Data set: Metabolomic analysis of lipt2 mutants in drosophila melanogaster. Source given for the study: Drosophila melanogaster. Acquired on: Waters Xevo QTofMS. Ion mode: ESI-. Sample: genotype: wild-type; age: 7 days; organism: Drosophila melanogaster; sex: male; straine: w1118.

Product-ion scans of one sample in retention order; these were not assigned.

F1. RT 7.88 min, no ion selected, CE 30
403.0 100
97.0 29
688.1 27
59.0 22
404.0 18
441.0 17
764.0 17
160.8 13
79.0 11
162.8 10
141.0 9
305.0 9
323.0 9
140.0 8
158.9 7
385.0 7
726.0 7
100.9 6
157.0 6
710.0 6
425.0 6
124.0 5
99.9 5
108.9 5
110.9 5
364.0 5
101.0 5
85.0 4

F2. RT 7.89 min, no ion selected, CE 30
403.0 100
97.0 26
59.0 19
688.0 16
440.9 13
160.8 11
162.8 9
404.0 8
764.0 8
79.0 8
108.9 8
100.9 6
364.0 6
141.0 6
92.9 6
140.0 6
158.9 5
99.9 4
385.0 4
111.0 3
113.0 3
323.0 3
748.0 3
87.0 3
72.9 3
157.0 3
425.0 3
689.1 3

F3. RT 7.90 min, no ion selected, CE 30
403.0 100
688.1 24
59.0 21
162.8 19
441.0 18
160.8 16
97.0 14
79.0 12
404.0 12
764.0 11
323.0 10
100.9 9
748.0 8
92.9 7
425.0 7
140.0 6
141.0 5
305.0 5
364.0 5
157.0 5
284.1 5
726.0 5
72.9 4
94.9 4
103.0 4
111.0 4
116.9 4
158.9 4

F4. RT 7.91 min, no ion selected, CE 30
403.0 100
59.0 37
97.0 34
162.8 23
688.1 20
100.9 19
160.8 19
764.0 17
157.0 14
748.0 12
108.9 12
141.0 12
110.9 11
127.0 11
103.0 9
404.0 9
99.9 8
164.8 8
217.0 8
726.0 8
802.0 8
130.9 7
79.0 6
92.9 6
94.9 6
139.0 6
158.9 6
160.9 6

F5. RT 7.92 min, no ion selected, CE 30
403.0 100
59.0 46
162.8 31
97.0 29
100.9 29
160.9 26
688.1 21
108.9 17
141.0 15
157.0 15
118.9 13
79.0 12
117.0 12
440.9 12
748.0 12
92.9 10
125.9 10
158.9 10
217.0 10
140.0 9
87.0 8
116.9 8
305.0 8
425.0 8
764.0 8
85.0 6
89.0 6
94.9 6

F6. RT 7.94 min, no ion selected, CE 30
403.0 100
59.0 52
97.0 38
157.0 35
92.9 32
162.8 32
103.0 31
141.0 29
688.0 26
108.9 23
110.9 23
117.0 20
160.8 20
404.0 17
127.0 14
164.8 14
402.0 14
441.0 14
100.9 12
143.0 12
192.1 12
79.0 9
85.0 9
87.0 9
101.9 9
112.9 9
118.9 9
118.9 9

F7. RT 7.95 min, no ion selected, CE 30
59.0 100
403.0 95
162.8 74
160.8 68
192.1 63
100.9 53
157.0 53
141.0 49
354.1 42
97.0 42
110.9 32
158.9 29
92.9 27
108.9 26
133.0 26
217.0 26
118.9 26
94.9 21
103.0 21
111.0 21
125.9 21
173.0 21
763.9 21
70.0 16
73.0 16
78.9 16
87.0 16
113.0 16

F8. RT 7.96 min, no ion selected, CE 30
59.0 100
403.0 86
97.0 62
162.8 49
141.0 45
160.8 45
217.0 41
192.1 37
127.0 33
96.9 25
72.9 22
85.0 21
87.0 21
94.9 21
100.9 21
102.9 17
87.0 16
110.9 16
751.0 16
79.0 12
86.0 12
92.9 12
99.9 12
101.0 12
108.9 12
111.0 12
117.0 12
118.9 12

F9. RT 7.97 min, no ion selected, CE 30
59.0 100
97.0 71
160.8 66
192.1 65
141.0 52
92.9 39
403.0 38
162.8 35
103.0 30
217.0 30
157.0 29
113.0 26
354.1 22
110.9 20
71.0 17
108.9 17
130.9 17
164.8 17
729.1 17
103.0 17
72.9 13
85.0 13
87.0 13
94.9 13
100.9 13
116.9 13
117.0 13
129.0 13

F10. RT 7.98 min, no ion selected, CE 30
59.0 100
97.0 74
100.9 53
354.1 47
141.0 42
162.8 42
403.0 42
160.8 37
192.1 37
118.9 33
217.0 32
79.0 32
729.0 32
92.9 26
94.9 26
108.9 26
110.9 26
157.0 26
192.9 26
203.0 26
133.0 21
441.0 21
87.0 16
89.0 16
101.0 16
103.0 16
158.9 16
164.8 16

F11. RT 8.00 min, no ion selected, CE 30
59.0 100
160.8 46
97.0 45
162.8 34
92.9 25
141.0 25
127.0 23
192.1 20
403.0 19
79.0 17
103.0 17
108.9 17
118.9 17
133.0 17
217.0 14
729.1 14
85.0 11
100.9 11
103.0 11
111.0 11
113.0 11
130.9 11
157.0 11
158.9 11
70.9 8
72.9 8
87.0 8
87.1 8

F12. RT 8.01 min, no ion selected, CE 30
97.0 100
59.0 93
141.0 48
217.0 34
100.9 31
160.8 31
108.9 28
157.0 28
162.8 28
79.0 26
403.0 24
116.9 24
127.0 21
103.0 20
71.0 19
94.9 17
110.9 17
117.0 14
87.0 14
85.0 14
87.0 14
92.9 14
111.0 14
173.1 14
89.0 10
120.9 10
125.9 10
144.9 10
